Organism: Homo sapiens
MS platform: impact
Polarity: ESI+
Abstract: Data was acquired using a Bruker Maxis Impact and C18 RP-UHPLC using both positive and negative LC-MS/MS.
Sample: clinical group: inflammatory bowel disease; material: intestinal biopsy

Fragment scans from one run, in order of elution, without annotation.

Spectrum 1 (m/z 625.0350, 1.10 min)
623.0318: 18%, 622.0285: 100%, 558.0157: 4%, 540.0057: 12%, 477.9888: 4%

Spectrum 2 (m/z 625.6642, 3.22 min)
624.0331: 14%, 623.0315: 77%, 622.0286: 100%, 558.0179: 7%, 541.0090: 7%, 540.0053: 19%, 477.9900: 9%, 475.9923: 5%
393.9690: 5%

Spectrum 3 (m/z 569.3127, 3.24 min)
569.3127: 100%, 226.1217: 3%, 155.0792: 4%, 136.0720: 3%, 129.1057: 7%, 120.0805: 11%, 110.0711: 5%, 102.0561: 4%
86.0971: 4%

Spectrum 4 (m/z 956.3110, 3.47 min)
956.3027: 8%, 315.1684: 5%, 299.2090: 23%, 282.1932: 4%, 281.1973: 13%, 270.1787: 7%, 242.1510: 4%, 217.1368: 8%
202.0815: 6%, 201.1230: 5%, 197.1646: 8%, 187.1266: 6%, 186.1224: 33%, 143.1203: 4%, 139.0893: 5%, 136.0753: 12%
130.1053: 6%, 129.1024: 100%, 86.0973: 18%, 84.0819: 15%

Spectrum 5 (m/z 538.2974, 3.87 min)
538.2953: 100%, 535.7878: 9%, 535.2854: 11%, 144.0764: 6%, 129.1014: 6%, 86.0970: 4%

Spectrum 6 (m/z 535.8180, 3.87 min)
177.1137: 95%, 133.0859: 100%

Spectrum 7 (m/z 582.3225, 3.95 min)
582.3206: 100%, 579.8114: 7%, 579.3137: 4%, 558.0204: 6%, 133.0855: 8%, 129.1016: 5%

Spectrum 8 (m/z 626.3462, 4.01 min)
626.3478: 23%, 624.0342: 30%, 623.0317: 100%, 622.0253: 7%, 559.0192: 4%, 541.0106: 10%, 478.9922: 4%

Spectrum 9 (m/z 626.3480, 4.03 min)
624.0344: 27%, 623.0320: 100%, 622.0286: 5%, 559.0196: 4%, 541.0088: 12%

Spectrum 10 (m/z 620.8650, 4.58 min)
558.0159: 34%, 541.0099: 10%, 540.0061: 100%, 477.9894: 33%, 475.9943: 22%, 457.9849: 6%, 455.9879: 19%, 415.9728: 13%
413.9767: 11%, 393.9703: 19%, 351.9605: 7%, 331.9529: 8%, 291.9401: 4%, 289.9435: 5%, 133.0856: 6%

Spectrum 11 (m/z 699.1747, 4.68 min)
569.3358: 5%, 459.2871: 5%, 221.1376: 7%, 190.1203: 6%, 177.1111: 29%, 175.0987: 6%, 168.1106: 9%, 166.0898: 13%
155.0989: 22%, 147.0724: 5%, 146.0933: 22%, 144.0769: 22%, 134.0879: 9%, 133.0855: 100%, 129.1002: 7%, 124.0814: 37%
120.0799: 6%, 117.0884: 5%, 102.0676: 39%, 89.0606: 54%, 87.0452: 21%, 80.0552: 19%

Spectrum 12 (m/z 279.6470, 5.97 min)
240.0991: 31%, 240.0303: 9%, 216.9807: 11%, 198.9675: 17%, 184.0719: 100%, 181.0241: 23%, 180.9592: 25%, 166.0626: 26%
162.9471: 51%, 154.9400: 32%, 139.0312: 14%, 136.9304: 24%, 135.9250: 8%, 131.0021: 16%, 130.0261: 9%, 125.0008: 82%
118.9211: 16%, 112.9905: 28%, 110.9765: 11%, 104.1077: 14%, 98.9868: 11%, 86.0976: 32%, 71.0723: 9%

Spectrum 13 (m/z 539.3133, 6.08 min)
526.3262: 6%, 484.2526: 6%, 483.2468: 40%, 337.2753: 8%, 313.2751: 6%, 258.1105: 5%, 240.0984: 6%, 184.0734: 100%
146.9822: 10%, 125.0007: 7%, 104.1069: 36%, 86.0992: 6%

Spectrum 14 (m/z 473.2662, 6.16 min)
468.2142: 6%, 467.2054: 6%, 450.2010: 5%, 449.1952: 29%, 434.2389: 13%, 433.2330: 100%, 431.1846: 5%, 416.2281: 4%
415.2231: 13%, 364.9678: 6%, 353.2650: 7%, 346.9553: 5%, 314.2737: 6%, 313.2743: 61%, 308.9459: 19%, 290.9359: 10%
210.9681: 8%, 195.0016: 17%, 172.9536: 6%, 154.9409: 6%, 145.9960: 5%, 136.9274: 7%, 120.9670: 9%

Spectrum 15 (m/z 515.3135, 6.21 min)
515.3172: 5%, 479.3327: 5%, 478.3283: 12%, 460.2527: 14%, 459.2481: 100%, 314.2778: 5%, 313.2731: 34%, 184.0740: 11%
146.9818: 19%, 104.1069: 51%, 86.0971: 5%

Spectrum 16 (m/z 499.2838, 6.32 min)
497.3417: 5%, 496.3396: 12%, 475.2138: 21%, 460.2504: 7%, 459.2487: 51%, 457.2040: 7%, 443.2518: 5%, 441.2374: 4%
339.2902: 28%, 313.2700: 5%, 195.0018: 7%, 185.0757: 9%, 184.0735: 100%, 124.9998: 7%, 104.1078: 22%, 86.0971: 4%

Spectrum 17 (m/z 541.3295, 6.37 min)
541.3276: 5%, 504.3447: 7%, 486.2686: 17%, 485.2638: 100%, 475.2160: 5%, 339.2894: 17%, 184.0740: 7%, 146.9816: 17%
104.1071: 32%, 86.0976: 4%

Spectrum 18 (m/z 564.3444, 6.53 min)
534.2532: 30%, 496.2599: 11%, 495.2449: 45%, 478.2327: 27%, 477.2297: 100%, 459.2169: 46%, 451.2274: 29%, 408.2102: 9%
407.2002: 20%, 363.1773: 10%, 247.2057: 19%, 233.0693: 11%, 228.9780: 11%, 221.1382: 10%, 210.9704: 21%, 177.1112: 21%
147.0811: 10%, 144.0764: 26%, 133.0856: 29%, 124.0801: 10%, 121.0625: 11%, 102.0681: 15%, 89.0605: 15%

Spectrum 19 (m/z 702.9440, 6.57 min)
648.3553: 10%, 644.0182: 11%, 539.2823: 18%, 496.2615: 20%, 495.2561: 19%, 451.2261: 29%, 408.2098: 15%, 407.2059: 37%
363.1721: 11%, 311.2070: 12%, 292.2356: 12%, 291.2310: 66%, 248.2049: 18%, 247.2067: 81%, 221.1414: 20%, 210.1141: 17%
188.1042: 22%, 177.1109: 55%, 175.0972: 12%, 166.0897: 39%, 165.0907: 10%, 147.0815: 19%, 144.0761: 43%, 134.0927: 10%
133.0858: 100%, 124.0805: 16%, 121.0658: 17%, 89.0611: 62%

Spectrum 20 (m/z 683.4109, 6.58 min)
683.4079: 100%, 681.3954: 3%, 680.9066: 4%, 680.3970: 9%, 622.0235: 2%, 487.2758: 2%, 451.2301: 2%, 407.2055: 4%
291.2321: 3%, 247.2081: 3%, 188.1032: 2%, 177.1097: 3%, 166.0898: 3%, 165.0922: 3%, 144.0780: 3%, 133.0842: 7%
102.0671: 2%, 89.0605: 5%, 85.1005: 2%

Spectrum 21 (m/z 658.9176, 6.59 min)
495.2656: 27%, 451.2256: 38%, 291.2310: 53%, 247.2059: 50%, 177.1125: 81%, 149.0943: 26%, 144.0768: 47%, 133.0855: 100%
121.0656: 25%

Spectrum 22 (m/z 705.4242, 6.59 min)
705.4230: 100%, 702.9104: 4%, 702.4176: 5%, 644.0199: 5%, 639.3889: 3%, 495.2524: 3%, 451.2307: 3%, 291.2344: 4%
247.1975: 3%, 177.1100: 4%, 166.0914: 4%, 149.0952: 4%, 144.0753: 7%, 133.0858: 12%, 121.0685: 4%, 89.0589: 4%

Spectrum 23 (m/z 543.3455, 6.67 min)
543.3461: 8%, 513.8075: 6%, 506.3615: 10%, 488.2817: 14%, 487.2796: 100%, 342.3082: 4%, 341.3055: 24%, 240.1002: 4%
184.0724: 7%, 146.9810: 12%, 105.1105: 5%, 104.1077: 51%, 86.0981: 4%

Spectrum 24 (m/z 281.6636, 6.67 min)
228.9813: 8%, 210.9692: 19%, 198.9691: 24%, 196.9497: 8%, 192.9575: 16%, 185.0828: 7%, 184.0732: 100%, 180.9579: 41%
172.9520: 8%, 166.0634: 14%, 163.0155: 8%, 162.9466: 40%, 154.9403: 29%, 149.0235: 12%, 139.0300: 16%, 136.9308: 43%
135.9251: 9%, 131.0011: 22%, 130.0268: 11%, 125.0006: 17%, 118.9200: 14%, 112.9914: 18%, 104.1082: 53%, 86.0961: 16%

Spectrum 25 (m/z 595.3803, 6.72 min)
595.3807: 100%, 177.1128: 1%, 104.1069: 1%

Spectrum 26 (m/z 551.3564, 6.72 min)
551.3552: 100%, 491.2560: 1%, 463.2070: 2%, 380.3165: 1%, 368.3280: 2%, 367.3213: 3%, 184.0740: 27%

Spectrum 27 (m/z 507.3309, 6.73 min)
507.3291: 100%, 381.1826: 1%, 369.3235: 1%, 368.3247: 7%, 367.3218: 31%, 336.3267: 7%, 173.0179: 1%, 155.0137: 2%
121.1016: 1%

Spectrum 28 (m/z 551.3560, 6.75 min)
551.3553: 28%, 532.3737: 7%, 367.3220: 8%, 185.0760: 5%, 184.0737: 100%, 104.1074: 19%

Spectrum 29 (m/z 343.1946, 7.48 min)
343.1944: 100%, 263.0927: 2%, 229.0775: 3%, 223.0650: 3%, 211.0658: 3%, 205.0541: 2%, 193.0538: 3%, 184.0411: 2%
183.0683: 2%, 183.0279: 3%, 177.0583: 2%, 171.0310: 2%, 165.0226: 2%, 151.0070: 2%, 141.0203: 2%, 135.0078: 1%
128.9832: 1%, 110.9760: 2%, 105.0012: 3%

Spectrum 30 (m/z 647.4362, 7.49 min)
362.2084: 5%, 361.2045: 20%, 344.1978: 22%, 343.1946: 100%

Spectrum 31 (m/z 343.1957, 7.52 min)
343.1950: 100%, 337.2053: 22%, 322.2340: 7%, 321.2236: 6%, 319.1991: 16%, 223.0627: 6%, 153.0014: 6%, 137.0076: 10%
123.0110: 5%, 105.0021: 6%

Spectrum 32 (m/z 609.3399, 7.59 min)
609.3401: 100%, 133.0856: 3%

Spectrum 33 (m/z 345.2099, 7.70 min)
345.2115: 100%, 171.0146: 4%, 153.0069: 7%, 137.0073: 5%, 110.9762: 4%

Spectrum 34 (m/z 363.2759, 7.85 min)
358.2357: 4%, 357.2328: 16%, 341.2181: 4%, 340.2225: 18%, 339.2215: 100%, 322.2153: 8%, 321.2099: 38%, 155.0187: 7%
137.0084: 7%, 121.0133: 7%

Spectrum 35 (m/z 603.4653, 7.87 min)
358.2303: 4%, 357.2284: 16%, 340.2244: 21%, 339.2209: 100%, 322.2142: 10%, 321.2108: 47%

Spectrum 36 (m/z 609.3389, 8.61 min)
609.3406: 100%, 607.3309: 5%

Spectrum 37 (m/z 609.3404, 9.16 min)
609.3397: 100%

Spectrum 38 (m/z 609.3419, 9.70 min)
609.3394: 100%, 184.8933: 4%

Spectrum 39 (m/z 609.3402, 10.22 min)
609.3393: 100%

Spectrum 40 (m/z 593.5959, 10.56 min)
593.5983: 6%, 327.3371: 31%, 311.3139: 27%, 310.3108: 100%, 309.3284: 27%, 80.9499: 4%

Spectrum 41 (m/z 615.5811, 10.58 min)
615.5791: 100%, 613.3367: 13%

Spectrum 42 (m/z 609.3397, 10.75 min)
609.3400: 100%, 607.4029: 2%, 80.9497: 2%

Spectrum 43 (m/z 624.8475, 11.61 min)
623.0332: 16%, 622.0283: 100%, 558.0178: 5%, 540.0068: 10%, 477.9885: 5%, 226.9520: 6%, 216.9218: 5%

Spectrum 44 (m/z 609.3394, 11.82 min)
609.3402: 100%, 607.3221: 2%, 200.9548: 1%, 135.0020: 1%, 132.9835: 1%

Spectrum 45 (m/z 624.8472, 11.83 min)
623.0326: 16%, 622.0279: 100%, 540.0020: 11%, 477.9871: 4%, 226.9516: 6%, 216.9234: 5%, 158.9648: 5%

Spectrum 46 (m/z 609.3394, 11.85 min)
609.3389: 100%, 607.3355: 2%, 216.9248: 1%, 158.9629: 2%

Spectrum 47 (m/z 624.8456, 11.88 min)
623.0317: 15%, 622.0283: 100%, 540.0066: 11%, 477.9921: 4%, 226.9512: 6%, 216.9212: 4%, 158.9648: 4%

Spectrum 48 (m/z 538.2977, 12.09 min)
538.2940: 100%, 472.2686: 6%, 381.7924: 7%, 282.2791: 17%, 206.8920: 7%, 158.9638: 7%, 134.9993: 6%, 80.9477: 10%

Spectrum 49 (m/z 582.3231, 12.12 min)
582.3219: 100%, 580.6474: 4%, 580.3161: 3%, 556.6255: 2%, 537.9574: 2%, 537.2893: 5%, 516.2778: 2%, 216.9227: 3%
177.1118: 3%, 158.9634: 3%, 144.0756: 3%, 133.0874: 2%, 80.9493: 2%

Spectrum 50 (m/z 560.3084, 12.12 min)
560.3089: 100%, 558.3054: 4%, 557.6363: 4%, 557.3123: 9%, 537.6216: 8%, 537.2844: 4%, 494.7786: 4%, 494.2721: 4%
242.8462: 4%, 226.9513: 4%, 216.9213: 4%, 206.8936: 5%, 184.8873: 5%, 158.9619: 6%, 80.9491: 4%

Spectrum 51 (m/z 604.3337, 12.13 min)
604.3364: 100%, 602.8322: 2%, 601.6712: 4%, 601.3193: 6%, 600.9792: 3%, 582.3162: 2%, 581.9874: 3%, 581.6511: 7%
581.3168: 8%, 551.9631: 2%, 538.7999: 2%, 538.2971: 2%, 537.6187: 2%, 224.1105: 2%, 216.9228: 2%, 133.0833: 3%

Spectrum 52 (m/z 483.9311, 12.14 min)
483.9319: 100%, 482.2790: 8%, 481.2668: 38%, 166.0899: 11%, 158.9637: 15%, 133.0869: 14%, 90.9782: 9%
